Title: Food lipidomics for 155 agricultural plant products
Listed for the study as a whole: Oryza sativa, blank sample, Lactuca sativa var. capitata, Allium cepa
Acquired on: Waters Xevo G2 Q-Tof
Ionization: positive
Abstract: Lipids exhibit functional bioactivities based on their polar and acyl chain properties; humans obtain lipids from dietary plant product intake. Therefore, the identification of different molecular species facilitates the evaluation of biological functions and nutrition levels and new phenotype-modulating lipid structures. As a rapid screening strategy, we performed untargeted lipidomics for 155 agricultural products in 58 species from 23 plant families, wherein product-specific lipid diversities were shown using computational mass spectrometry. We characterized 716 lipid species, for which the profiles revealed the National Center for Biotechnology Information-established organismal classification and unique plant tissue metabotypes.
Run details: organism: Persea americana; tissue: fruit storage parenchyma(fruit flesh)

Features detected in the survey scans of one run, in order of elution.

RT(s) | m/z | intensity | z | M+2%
449 | 840.7056 | 3.9e3 | 1 | -
449 | 869.7333 | 3.0e3 | - | -
449 | 871.6781 | 1.2e3 | - | -
449 | 792.6731 | 1.1e3 | - | -
449 | 427.3782 | 1.1e3 | - | -
449 | 982.2859 | 1.0e3 | - | -
449 | 128.1002 | 5.0e2 | - | -
449 | 796.6374 | 4.3e2 | - | -
450 | 921.7486 | 2.0e3 | 1 | -
450 | 832.7258 | 1.7e3 | - | -
450 | 908.7578 | 8.4e2 | - | -
450 | 935.8387 | 7.8e2 | - | -
450 | 907.7379 | 6.7e2 | - | -
450 | 898.7283 | 5.7e2 | - | -
450 | 116.1094 | 5.2e2 | - | -
450 | 937.7450 | 5.2e2 | - | -
450 | 102.0938 | 3.9e2 | - | -
450 | 964.8232 | 3.8e2 | - | -
452 | 958.8274 | 2.7e3 | - | -
452 | 904.7979 | 1.8e3 | - | -
452 | 910.7956 | 1.0e3 | - | -
452 | 118.0866 | 9.4e2 | - | -
452 | 911.7077 | 9.2e2 | 1 | -
452 | 930.8095 | 8.4e2 | - | -
453 | 420.3205 | 1.3e3 | 1 | -
453 | 947.8058 | 6.8e2 | - | -
453 | 937.8573 | 5.1e2 | - | -
453 | 111.0951 | 4.5e2 | - | -
453 | 944.7840 | 4.2e2 | - | -
453 | 338.3432 | 3.4e2 | - | -
453 | 903.8161 | 3.1e2 | - | -
455 | 821.6625 | 1.7e3 | - | -
455 | 946.8420 | 1.6e3 | - | -
455 | 894.7254 | 8.9e2 | - | -
455 | 921.3053 | 8.8e2 | - | -
455 | 925.7993 | 6.3e2 | - | -
455 | 740.6658 | 5.8e2 | - | -
455 | 900.7695 | 4.7e2 | - | -
455 | 111.0889 | 3.2e2 | - | -
457 | 321.2782 | 7.3e2 | - | -
457 | 718.5433 | 6.3e2 | - | -
457 | 429.3768 | 4.9e2 | - | -
459 | 858.7491 | 1.7e3 | - | -
459 | 886.7549 | 1.6e3 | 1 | -
459 | 937.8167 | 3.3e2 | - | -
461 | 170.1298 | 1.9e3 | - | -
461 | 898.7595 | 1.6e3 | - | -
461 | 147.9343 | 1.5e3 | - | -
461 | 899.7448 | 1.5e3 | - | -
461 | 927.7838 | 8.2e2 | - | -
463 | 933.8244 | 2.1e3 | - | -
463 | 149.9330 | 1.7e3 | - | -
463 | 923.7584 | 1.2e3 | 1 | -
463 | 961.8706 | 6.2e2 | - | -
463 | 279.1626 | 5.3e2 | - | -
463 | 444.4030 | 4.7e2 | - | -
465 | 889.6674 | 2.3e3 | - | -
465 | 768.6975 | 2.2e3 | - | -
465 | 808.7252 | 1.1e3 | - | -
465 | 939.7844 | 9.9e2 | - | -
465 | 908.7880 | 5.6e2 | - | -
466 | 866.7409 | 1.0e3 | - | -
466 | 746.6564 | 9.7e2 | - | -
466 | 923.8425 | 3.4e2 | - | -
469 | 935.8159 | 2.8e3 | - | -
469 | 866.7783 | 2.4e3 | - | -
469 | 825.6842 | 1.6e3 | - | -
469 | 834.7655 | 1.2e3 | - | -
471 | 888.7638 | 3.8e3 | 1 | -
471 | 948.8408 | 3.2e3 | - | -
471 | 936.7904 | 3.1e3 | - | -
471 | 903.7836 | 1.2e3 | - | -
471 | 477.3753 | 3.5e2 | - | -
471 | 755.6881 | 3.3e2 | - | -
473 | 780.7026 | 1.5e3 | - | -
473 | 399.3476 | 1.3e3 | - | -
473 | 149.0229 | 8.6e2 | - | -
475 | 942.8028 | 3.0e3 | 1 | -
475 | 928.7931 | 2.2e3 | 1 | -
475 | 932.7909 | 7.0e2 | - | -
477 | 974.8406 | 3.1e3 | 1 | -
477 | 961.8236 | 2.9e3 | - | -
477 | 923.7787 | 2.6e3 | 1 | -
477 | 900.7752 | 2.3e3 | 1 | -
477 | 865.6663 | 2.3e3 | 1 | -
477 | 846.5340 | 1.9e3 | - | -
477 | 942.8132 | 1.6e3 | 1 | 99
477 | 922.7605 | 1.6e3 | - | -
477 | 851.7174 | 1.2e3 | - | -
477 | 960.7676 | 6.6e2 | - | -
479 | 102.0915 | 1.0e3 | - | -
479 | 945.8364 | 6.4e2 | - | -
481 | 961.6287 | 2.3e3 | - | -
481 | 926.7979 | 1.3e3 | - | -
481 | 228.1977 | 9.8e2 | - | -
481 | 929.7697 | 8.3e2 | - | -
481 | 854.0440 | 5.1e2 | - | -
483 | 940.7873 | 2.9e3 | - | -
483 | 1000.8555 | 2.5e3 | - | -
483 | 946.8438 | 2.1e3 | - | -
